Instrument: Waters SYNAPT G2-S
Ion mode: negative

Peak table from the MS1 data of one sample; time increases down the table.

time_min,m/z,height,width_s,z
5.19,459.186,2.6e2,10,-
5.21,483.178,3.3e3,6,1
5.21,265.145,1.7e3,10,-
5.21,200.130,8.0e2,5,-
5.21,157.087,7.6e2,6,-
5.21,443.192,7.0e2,6,-
5.21,196.098,6.5e2,5,-
5.21,270.045,4.2e2,12,-
5.21,440.170,4.0e2,4,-
5.21,520.185,3.5e2,4,-
5.21,333.133,3.1e2,10,-
5.21,222.077,2.9e2,8,-
5.23,391.198,2.3e3,6,1
5.23,395.174,5.3e2,6,-
5.23,463.089,4.8e2,30,-
5.23,211.134,4.3e2,7,-
5.23,411.169,3.8e2,8,-
5.23,403.106,2.7e2,5,-
5.23,389.182,2.5e2,7,-
5.24,271.060,4.5e2,4,-
5.24,371.171,3.4e2,5,-
5.24,611.140,3.1e2,29,-
5.26,355.140,3.6e3,4,1
5.26,284.151,2.8e3,6,1
5.26,334.134,1.4e3,7,1
5.26,423.127,4.7e2,4,-
5.26,162.023,3.7e2,14,-
5.26,399.166,3.6e2,5,-
5.26,352.139,2.9e2,5,-
5.28,373.187,1.5e3,8,1
5.28,435.225,1.4e3,6,-
5.28,475.088,6.7e2,11,1
5.28,365.023,3.9e2,9,-
5.30,174.956,1.4e3,61,-
5.30,256.155,1.2e3,7,-
5.30,262.112,9.7e2,15,-
5.30,270.135,9.3e2,8,-
5.30,475.091,5.7e2,7,1
5.30,441.177,3.3e2,27,-
5.31,473.147,3.6e3,7,1
5.31,339.108,2.1e3,5,-
5.31,245.140,1.5e3,6,-
5.31,282.135,4.6e2,6,-
5.31,376.146,3.6e2,12,-
5.34,269.045,2.8e3,27,1
5.34,266.140,2.5e3,6,1
5.34,263.129,1.1e3,8,-
5.34,259.097,8.7e2,6,-
5.34,459.224,6.1e2,7,-
5.36,456.158,1.7e3,24,1
5.36,254.101,1.2e3,6,-
5.36,316.072,7.0e2,4,-
5.36,199.134,5.1e2,6,-
5.36,345.154,4.1e2,7,-
5.36,271.118,4.0e2,7,-
5.38,157.123,7.2e2,4,-
5.38,385.185,4.9e2,6,-
5.38,431.230,4.4e2,6,-
5.38,343.141,4.0e2,4,-
5.38,455.097,3.9e2,5,-
5.38,337.038,3.7e2,20,-
5.39,273.077,3.0e3,6,1
5.39,433.114,2.2e3,6,1
5.39,299.056,6.3e2,7,-
5.39,171.103,5.1e2,21,-
5.39,409.178,4.4e2,4,-
5.41,471.092,1.2e3,6,1
5.41,191.144,8.1e2,4,-
5.41,196.098,4.9e2,5,-
5.41,321.038,3.7e2,5,-
5.41,320.935,2.7e2,34,-
5.43,495.054,6.9e2,6,1
5.43,240.124,4.3e2,7,-
5.43,402.994,3.8e2,14,-
5.43,487.067,3.7e2,7,-
5.43,223.041,2.8e2,5,-
5.43,195.048,2.7e2,4,-
5.44,201.113,3.6e3,5,1
5.44,473.073,3.3e3,7,1
5.44,297.041,1.4e3,7,1
5.44,237.055,9.0e2,7,-
5.44,137.097,6.1e2,4,-
5.44,289.067,4.8e2,6,-
5.44,209.060,2.9e2,4,-
5.44,447.164,2.6e2,7,-
5.46,473.146,2.7e3,7,1
5.46,283.049,1.2e3,6,-
5.46,237.052,6.9e2,6,-
5.46,211.097,4.9e2,7,-
5.46,351.039,3.6e2,4,-
5.48,439.161,3.6e3,6,1
5.48,175.025,1.6e3,7,-
5.48,113.024,1.4e3,7,-
5.48,439.068,1.0e3,6,-
5.48,280.119,8.3e2,6,-
5.48,149.024,7.0e2,5,-
5.48,461.143,5.2e2,8,-
5.48,401.145,5.0e2,4,-
5.48,215.129,3.3e2,6,-
5.48,110.033,2.6e2,42,-
